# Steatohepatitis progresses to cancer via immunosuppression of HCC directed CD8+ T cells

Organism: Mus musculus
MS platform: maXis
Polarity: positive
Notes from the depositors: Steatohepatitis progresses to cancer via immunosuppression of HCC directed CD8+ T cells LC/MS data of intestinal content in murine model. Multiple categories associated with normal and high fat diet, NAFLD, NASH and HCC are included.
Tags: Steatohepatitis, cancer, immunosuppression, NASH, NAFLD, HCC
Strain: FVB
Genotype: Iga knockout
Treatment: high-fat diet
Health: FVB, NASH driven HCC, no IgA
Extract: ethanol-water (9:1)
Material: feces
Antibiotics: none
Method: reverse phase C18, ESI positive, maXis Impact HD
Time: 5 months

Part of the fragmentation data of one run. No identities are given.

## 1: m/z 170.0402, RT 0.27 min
strong (>30%): 152.0316 170.0390
medium (5-30%): 84.9588 124.0255 142.0335 146.0277 151.0453 152.0725 153.0322 165.9970
weak (<5%): 96.9279 106.0051 109.0255 123.0067

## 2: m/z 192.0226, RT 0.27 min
strong (>30%): 192.0229
medium (5-30%): 84.0825 102.1125 120.0623 121.0654 122.9243 124.9213 132.9983 170.9525 174.9962
weak (<5%): 98.9222 110.0078 134.0208 152.9438

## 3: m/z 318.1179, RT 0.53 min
strong (>30%): 110.0730 137.0448 182.0812 189.1223
medium (5-30%): 86.0982 130.0520 132.1014 136.0713 143.1228 147.0748 148.0604 165.0526 215.1405 316.1407

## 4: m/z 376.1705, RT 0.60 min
strong (>30%): 132.1015
medium (5-30%): 86.0973 120.0809 127.0496 129.1013 133.1022 147.0738 147.1084 166.0851 201.1216 374.2379
weak (<5%): 205.0993 206.9692 288.2014

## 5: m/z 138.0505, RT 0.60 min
strong (>30%): 91.0556 93.0352 119.0273 138.0511
medium (5-30%): 92.0586 93.0714 95.9715 109.0652 119.0493 120.0515 121.0379

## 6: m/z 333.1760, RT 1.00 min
strong (>30%): 120.0796 166.0844
medium (5-30%): 86.0987 121.0830 143.1168 149.0614 188.1053 201.1240 202.1265 210.0609 216.0934 217.0750 316.1456 331.2279

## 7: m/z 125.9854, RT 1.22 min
strong (>30%): 84.9603
medium (5-30%): 85.0586 102.9708 116.9683 125.9837

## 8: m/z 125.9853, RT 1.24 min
strong (>30%): 84.9606
medium (5-30%): 99.0040 102.9679 125.9844

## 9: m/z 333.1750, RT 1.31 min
strong (>30%): 120.0797 166.0852
medium (5-30%): 93.0480 166.0536 167.0825 171.0716 182.1179 189.0553 217.0816 260.1631 272.1061 299.1785 331.0929 331.1703

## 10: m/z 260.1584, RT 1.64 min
strong (>30%): 86.0976 132.1022 171.1113 243.1322 260.1555
medium (5-30%): 84.0463 84.0807 101.0699 102.0567 129.0642 129.1045 143.1151 197.1280 242.1461

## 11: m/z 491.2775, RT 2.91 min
strong (>30%): 130.0499 145.0607 263.1381 491.2772
medium (5-30%): 86.0969 120.0797 136.0741 166.0865 167.0828 213.1257 215.1408 217.1286 375.1958 489.2470

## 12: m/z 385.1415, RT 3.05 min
strong (>30%): 180.1005 303.1685
medium (5-30%): 124.0746 181.1038 304.1706
weak (<5%): 86.0960 120.0790 383.2030

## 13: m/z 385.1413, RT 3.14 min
strong (>30%): 180.1004 303.1688
medium (5-30%): 116.0696 120.0790 124.0758 181.1030 304.1720
weak (<5%): 86.0969 138.0901 305.1697

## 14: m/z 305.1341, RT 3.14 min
strong (>30%): 180.1007 305.1335
medium (5-30%): 86.0944 93.0719 120.0802 124.0756 181.1035 191.1069 253.1911 271.1981 287.1309 303.1691
weak (<5%): 261.1368 286.1283

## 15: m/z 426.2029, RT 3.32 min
strong (>30%): 180.1001 305.1847
medium (5-30%): 86.0967 120.0798 181.1050 306.1889 407.2450 424.1850 424.2301 426.2061
weak (<5%): 110.0694 138.0923 159.1130 218.0888

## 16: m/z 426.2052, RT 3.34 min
strong (>30%): 180.1006 305.1838
medium (5-30%): 86.0981 120.0793 136.0756 167.0885 181.1020 215.1401 353.2488 371.2573 389.2610 424.1805 424.2539 426.2092

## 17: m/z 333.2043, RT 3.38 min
strong (>30%): 91.0559 120.0797 143.0842 147.0785 147.1231 233.1537 236.1222 267.1689 287.2048 288.2025 313.1757 315.1295 315.1933 331.1934

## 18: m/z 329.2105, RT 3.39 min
strong (>30%): 86.0976 183.1116 267.1732 309.2021 311.2032 329.2082
medium (5-30%): 95.0854 110.0705 117.0708 145.0984 209.1249 253.1975 285.1761 292.2032

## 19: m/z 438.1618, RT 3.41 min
strong (>30%): 438.1636
medium (5-30%): 86.0976 116.0696 120.0804 129.1038 132.1035 229.1511 279.1208 295.1002 325.1798 326.2074 394.1815 420.1514 436.2320

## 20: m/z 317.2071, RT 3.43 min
strong (>30%): 120.0805 131.0824 139.1115 153.0913 159.1121 185.1341 253.1942 265.1471 272.1730 299.1969 300.1953 315.1327 315.1973 317.2097

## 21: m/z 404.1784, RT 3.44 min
strong (>30%): 229.1523 404.1791
medium (5-30%): 86.0962 120.0798 146.0626 161.0936 179.0709 202.1194 230.1150 230.1570 349.2303 369.2398 402.2309
weak (<5%): 129.1018

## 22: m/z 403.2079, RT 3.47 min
strong (>30%): 229.1527
medium (5-30%): 116.0732 120.0810 202.1194 207.0284 209.0425 210.1335 230.1169 230.1573 287.1408 371.2617 401.1737 401.2038
weak (<5%): 166.0657

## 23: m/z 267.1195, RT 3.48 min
strong (>30%): 267.1186
medium (5-30%): 81.0349 116.0027 116.0751 123.0784 152.1154 153.1211 158.0640 160.0811 183.1239 195.1281 198.0902 205.9884 215.1959

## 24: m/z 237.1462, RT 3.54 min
strong (>30%): 79.0548 86.0970 121.0656 132.0331 137.0944 173.1295 177.1276 180.0674 186.0650 196.1402 201.1241 204.0923 214.0959 237.1468

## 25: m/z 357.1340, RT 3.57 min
strong (>30%): 229.1568 275.1618
medium (5-30%): 133.0658 136.0632 171.1175 230.1598 247.1272 276.1667 277.1704 355.1709 355.2154 357.1364
weak (<5%): 211.1504 212.1520

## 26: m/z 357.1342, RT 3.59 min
strong (>30%): 229.1563 275.1624
medium (5-30%): 171.1138 173.0945 211.1452 230.1616 276.1650 355.1300 357.1306
weak (<5%): 86.0982 136.0601 215.1414 311.1337 355.2069

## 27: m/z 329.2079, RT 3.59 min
strong (>30%): 133.1010 144.0920 147.1166 159.1161 187.1087 233.1159 253.1888 254.2044 291.1877 293.2122 311.2018 313.1577 329.2067
medium (5-30%): 203.1500

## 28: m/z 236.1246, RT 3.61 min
strong (>30%): 120.0840 166.0839 236.1236
medium (5-30%): 81.0344 83.0890 103.0672 137.0616 154.0642 156.0588 186.0875 204.1481 205.1046 216.0803 217.1244

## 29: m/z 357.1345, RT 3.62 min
strong (>30%): 229.1569 275.1617 276.1646
medium (5-30%): 136.0600 157.1028 171.1153 211.1448 212.1553 230.1698 323.1815 337.2010 339.1741 355.1870 357.1323

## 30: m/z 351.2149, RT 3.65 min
strong (>30%): 121.0639 147.0820 147.1146 182.0715 185.1297 199.1500 213.1635 315.1948 317.2080 331.1874 333.2097 349.1482 349.1974 351.2099

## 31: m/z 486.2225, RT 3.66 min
strong (>30%): 345.1437 349.1370 484.2986 486.2223
medium (5-30%): 86.0988 138.0888 168.0654 173.1254 182.0796 201.1227 229.1530 350.1401 483.2613 484.2531

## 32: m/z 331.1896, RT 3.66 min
strong (>30%): 147.0775 148.0768 160.1318 267.1747 314.1849 315.1913 331.1889
medium (5-30%): 119.0858 161.0966 217.1140 239.1717 285.1816 294.2057 313.1794

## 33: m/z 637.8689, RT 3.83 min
strong (>30%): 136.0750 199.1789 227.1739 326.2435 367.1668 636.3411 637.8686
medium (5-30%): 86.0971 125.0707 228.1762 425.3151 524.7773 590.3076 635.3577

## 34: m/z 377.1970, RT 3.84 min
strong (>30%): 86.0982 227.1246 277.2137 295.2249 375.3662
medium (5-30%): 99.0805 135.1183 163.1108 179.1424 250.1074 275.1994 278.2158 358.1710 375.1883

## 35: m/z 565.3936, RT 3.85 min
strong (>30%): 565.3963
medium (5-30%): 86.0981 120.0802 158.0941 175.1165 336.1860 359.1560 562.2788 562.6631 563.3075
weak (<5%): 200.1337 244.1357 563.2375 563.3736

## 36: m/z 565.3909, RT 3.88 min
strong (>30%): 565.3932
medium (5-30%): 86.0980 272.1422 562.3066 563.0132 563.2700 563.3118 563.3743
weak (<5%): 120.0777 185.1315 229.1530 302.1657 562.3493 563.2285

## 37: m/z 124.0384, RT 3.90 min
strong (>30%): 124.0397
medium (5-30%): 113.9642

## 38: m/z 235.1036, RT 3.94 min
strong (>30%): 172.0821 181.0878 194.0767 203.0827
medium (5-30%): 97.9931 119.0844 153.0526 163.0785 180.0765 185.0704 189.0817 190.0892 195.0872 213.1255

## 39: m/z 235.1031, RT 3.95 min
strong (>30%): 163.0772 172.0806 180.0795 181.0875 185.0750
medium (5-30%): 109.0999 153.0571 155.0874 161.0538 167.0812 194.0766 195.1178 203.0863 211.1101

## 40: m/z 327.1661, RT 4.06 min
strong (>30%): 325.1823 327.1642
medium (5-30%): 109.0984 121.1000 193.1187 202.0795 203.0907 248.1562 250.1518 279.0662 281.1472 289.1881 293.1743 311.1821

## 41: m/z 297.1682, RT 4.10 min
strong (>30%): 124.0744 126.0908 295.1438 297.1673
medium (5-30%): 83.0861 133.1035 143.0860 180.1022 211.1293 223.0491 239.1504 249.1503 270.1323 281.1624

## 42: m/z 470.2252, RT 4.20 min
strong (>30%): 345.1449 453.2955 468.2484 470.2275
medium (5-30%): 110.0696 156.0765 239.1809 271.2023 339.1419 346.1472 380.2736 422.2365 425.2957 454.2264

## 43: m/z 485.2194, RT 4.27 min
strong (>30%): 209.1313 351.2304 369.2407 387.2502 483.2636
medium (5-30%): 86.0974 121.0979 145.0997 173.1305 333.2160 353.2469 370.2440 469.2319 482.6628

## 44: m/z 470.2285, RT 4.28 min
strong (>30%): 345.1422 470.2263
medium (5-30%): 346.1414 425.3013 453.2914 467.2588 468.2465
weak (<5%): 131.0817 187.1452 213.0969 213.1324 317.1515 422.2380 454.2909

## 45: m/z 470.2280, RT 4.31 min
strong (>30%): 345.1447 470.2293
medium (5-30%): 139.0519 215.1390 284.1290 285.1192 346.1472 347.1473 425.3010 453.2952 453.3320 454.3005 467.2684 468.2522

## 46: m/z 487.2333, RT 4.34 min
strong (>30%): 243.1312 353.2456 354.2468 369.2421 371.2542 389.2661 469.2190
medium (5-30%): 120.0802 307.2368 359.1571 484.3070 485.2503 485.3106 487.2334

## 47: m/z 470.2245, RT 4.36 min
strong (>30%): 337.2504 345.1431 355.2608 356.2654
medium (5-30%): 147.1128 157.1017 199.1460 200.1572 309.2225 345.2052 373.2669 374.2604 453.2866 467.2721

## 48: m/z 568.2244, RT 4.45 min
strong (>30%): 411.2183 429.2299 527.1982 545.2088
medium (5-30%): 393.2077 412.2232 445.2239 447.2386 509.1864 528.1934 543.1888 546.2116 547.2124 565.3899

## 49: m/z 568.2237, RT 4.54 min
strong (>30%): 411.2181 429.2272 527.1967 545.2074
medium (5-30%): 393.2096 412.2256 430.2353 447.2433 465.2460 509.1879 528.1960 529.1981 546.2104 547.2121

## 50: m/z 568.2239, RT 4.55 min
strong (>30%): 411.2176 429.2285 527.1995 545.2074
medium (5-30%): 393.2087 394.2103 412.2264 430.2321 447.2428 465.2525 509.1897 528.2042 546.2092 547.2091

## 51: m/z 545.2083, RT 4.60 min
strong (>30%): 355.2621 373.2746 429.2963 430.3001 545.2052
medium (5-30%): 393.1949 411.2212 427.1929 429.2255 447.2443 448.2526 527.1953 528.2163 543.3296

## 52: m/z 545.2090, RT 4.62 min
strong (>30%): 411.2237 429.2998 545.2088
medium (5-30%): 180.1028 237.1450 299.1721 300.2729 303.1632 355.2583 411.2908 429.2340 430.2991 448.2375 527.1884

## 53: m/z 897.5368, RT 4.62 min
strong (>30%): 355.2605 373.2729
medium (5-30%): 213.1633 356.2659 357.2690 371.2580 374.2722 389.2690 391.2856 392.2948 407.2802 781.5624 799.5680 800.5729

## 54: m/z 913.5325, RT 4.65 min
strong (>30%): 353.2430 355.2580 356.2643 371.2569 372.2599 373.2717 374.2760 389.2666 413.2682 425.2860 913.5357
medium (5-30%): 427.2609 815.5501 816.5614

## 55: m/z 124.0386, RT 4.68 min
strong (>30%): 124.0383
medium (5-30%): 78.0326

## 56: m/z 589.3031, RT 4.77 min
strong (>30%): 299.1376 464.2162 465.2192 466.2341 589.3015
medium (5-30%): 211.1202 333.1811 343.1663 344.1742 346.1899 355.2615 406.2118 467.2334 587.2906

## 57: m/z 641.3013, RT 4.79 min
strong (>30%): 180.0984 301.1030 369.1312 373.1191 625.3207 641.3000
medium (5-30%): 289.1608 301.1464 308.1045 498.2090 500.2170 516.2263 638.3647 639.2955

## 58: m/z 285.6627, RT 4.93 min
strong (>30%): 215.1203 224.1228 233.1281 242.1327 251.1364 260.1458 272.1550
medium (5-30%): 95.0857 157.1039 206.1125 229.1060 254.1398 263.1510 274.1536

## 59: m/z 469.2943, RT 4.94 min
strong (>30%): 355.2634 410.2560 411.2208 419.2612 419.7650 429.2304 446.2784 447.2418 457.7829 465.2503 466.2546
medium (5-30%): 410.7631 428.2665 458.2905

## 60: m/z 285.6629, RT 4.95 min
strong (>30%): 191.1082 206.1130 215.1194 224.1237 233.1287 242.1342 251.1403 260.1436 272.1541
medium (5-30%): 169.0908 187.0851 196.0918 263.1483 274.1545

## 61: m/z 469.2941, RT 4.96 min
strong (>30%): 355.2612 410.2542 411.2190 419.2635 429.2292 446.2754 447.2377 457.7839 465.2509
medium (5-30%): 419.7658 428.2679 448.2445 458.2894 466.2533

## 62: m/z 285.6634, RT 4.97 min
strong (>30%): 224.1255 233.1296 242.1373 251.1371 260.1472 263.1466 272.1527
medium (5-30%): 159.1185 191.1053 206.1133 215.1181 217.0704 274.1534 283.1543

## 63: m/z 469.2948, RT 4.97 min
strong (>30%): 355.2614 410.2570 411.2181 419.2607 419.7654 429.2298 446.2777 446.7826 447.2400 448.2462 457.7851 458.2862 465.2513 466.2542

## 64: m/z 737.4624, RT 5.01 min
strong (>30%): 355.2626 373.2721 391.2812
medium (5-30%): 121.1012 159.1150 199.1501 283.1686 315.1935 329.1752 331.1879 333.2037 337.2525 356.2660 374.2737

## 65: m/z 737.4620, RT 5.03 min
strong (>30%): 331.1880 355.2614 373.2724 391.2824
medium (5-30%): 159.1165 199.1476 283.1653 313.1821 315.1934 329.1736 332.1910 356.2673 374.2744 392.2859

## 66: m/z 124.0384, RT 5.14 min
strong (>30%): 124.0381
medium (5-30%): 123.0494
weak (<5%): 124.0693 124.0870

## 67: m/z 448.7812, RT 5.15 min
strong (>30%): 436.2645 437.2741 446.2791 446.7791 447.2422
medium (5-30%): 335.2360 353.2457 355.2640 371.2567 389.2637 410.2522 427.2527 429.2294 429.2959

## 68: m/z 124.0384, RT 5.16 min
strong (>30%): 124.0390
medium (5-30%): 80.0517

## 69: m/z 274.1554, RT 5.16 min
strong (>30%): 139.0739 171.9817 195.1365 215.1177 224.1215 233.1310 237.0641 253.1114 255.1624 256.1612 260.1428 263.1432 272.1478 274.1516

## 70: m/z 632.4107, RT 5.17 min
strong (>30%): 447.2416 632.4128
medium (5-30%): 355.2645 356.2668 373.2755 411.2187 429.2279 430.2239 448.2416 465.2513 466.2502 483.2608 605.4012 605.9019

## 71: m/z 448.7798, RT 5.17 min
strong (>30%): 437.2718 437.7816 446.2768 446.7770 447.2437
medium (5-30%): 353.2445 355.2671 371.2510 372.2604 412.2317 427.2570 428.2724 429.2314 429.2991

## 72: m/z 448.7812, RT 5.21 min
strong (>30%): 446.2801 446.7791 447.2416
medium (5-30%): 159.1145 355.2605 411.2170 428.2694 429.2304 429.2727 429.3005 436.2648 437.2746 437.7778 446.2234

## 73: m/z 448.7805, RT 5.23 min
strong (>30%): 355.2546 437.2762 446.2797 447.2405 447.2750
medium (5-30%): 135.1153 145.0985 335.2358 356.2753 410.2558 411.2196 419.2626 429.2267 446.7769

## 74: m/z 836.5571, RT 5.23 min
strong (>30%): 431.2754
medium (5-30%): 355.2622 373.2701 426.3261 429.2582 432.2781 447.2384 632.4132 632.9131 633.4175
weak (<5%): 391.2786 429.2340 448.2465 465.2555

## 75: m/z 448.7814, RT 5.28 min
strong (>30%): 429.2323 446.2646 447.2405
medium (5-30%): 159.1091 161.1340 355.2587 389.2691 411.2207 414.3047 429.3016 437.2774 437.7823 446.7862 447.1807

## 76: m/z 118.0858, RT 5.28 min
strong (>30%): 118.0863
medium (5-30%): 93.0211

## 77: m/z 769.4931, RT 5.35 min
strong (>30%): 279.2310
medium (5-30%): 280.2340 353.2466 355.2612 356.2638 371.2556 373.2726 374.2788 391.2783 407.2756 409.2920
weak (<5%): 81.0703 137.1322 195.1384

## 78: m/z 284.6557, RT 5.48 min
strong (>30%): 223.1156 232.1162 241.1200 253.1356 262.1435 265.2470 271.1479
medium (5-30%): 163.0706 173.1341 213.0967 224.1228 252.1041 262.9548 265.1827

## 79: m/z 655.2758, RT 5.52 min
strong (>30%): 655.2769
medium (5-30%): 596.2603
weak (<5%): 202.1314 313.0545 335.1863 478.2331 523.2414 537.2440 538.2537 560.2862 581.2321 582.2439 597.2545 653.3798

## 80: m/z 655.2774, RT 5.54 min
strong (>30%): 655.2773
medium (5-30%): 355.2640 537.2422 596.2595
weak (<5%): 175.1214 373.2662 393.2096 411.2399 452.2089 478.2274 523.2267 524.2381 582.2438 653.3638

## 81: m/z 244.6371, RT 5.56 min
strong (>30%): 233.1278 242.1343
medium (5-30%): 170.0769 215.1153 224.1234
weak (<5%): 119.0875 157.0971 169.0676 183.0838 196.0946 197.1066 206.1133 229.1573 241.1254

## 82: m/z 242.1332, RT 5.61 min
strong (>30%): 224.1203 233.1287 242.1354
medium (5-30%): 129.0703 144.0625 147.1224 161.0711 165.0912 172.0793 187.0870 189.0857 197.1053 205.0592 206.1148

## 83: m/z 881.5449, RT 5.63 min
strong (>30%): 355.2604 356.2690 373.2719
medium (5-30%): 159.1183 245.1537 357.2677 371.2638 374.2728 391.2822 431.2727 470.3496 783.5677
weak (<5%): 409.2923 473.2582

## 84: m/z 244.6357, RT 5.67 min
strong (>30%): 224.1218 233.1294 242.1345
medium (5-30%): 81.0688 151.0554 165.0799 169.0696 170.0752 181.0876 191.1348 203.0800 212.1053 237.1378 241.1220

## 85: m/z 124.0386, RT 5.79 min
strong (>30%): 124.0388
weak (<5%): 80.0500

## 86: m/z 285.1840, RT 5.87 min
strong (>30%): 189.0921 203.1086 285.1824
medium (5-30%): 95.0851 117.0702 169.1036 183.1080 185.0461 204.0938 239.1764 241.2032 249.1274 264.1511 279.0813

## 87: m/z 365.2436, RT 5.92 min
strong (>30%): 347.2304 348.2099 363.1903 365.2393
medium (5-30%): 124.0378 133.0967 146.0580 183.8493 189.0641 190.0497 208.0558 302.2067 343.1055 349.2159

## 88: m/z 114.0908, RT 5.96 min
strong (>30%): 114.0926
weak (<5%): 90.9454

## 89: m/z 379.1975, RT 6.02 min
strong (>30%): 377.2300 379.1955
medium (5-30%): 105.0644 113.0958 115.0427 121.1018 133.1031 145.1017 165.1242 213.1579 261.1395 298.2374 361.1814 377.1656

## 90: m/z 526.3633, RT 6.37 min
strong (>30%): 142.0247
medium (5-30%): 95.0849 135.1157 184.0688 251.1898 283.2353 355.2673 367.3358 385.3402 526.3657
weak (<5%): 123.1140 149.1310 301.2091 507.3438

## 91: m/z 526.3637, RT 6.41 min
strong (>30%): 142.0236 385.3489
medium (5-30%): 99.0786 211.0926 215.1827 247.1303 275.1879 284.2455 307.1582 367.3436 469.3281 487.3179 523.2473 523.3124
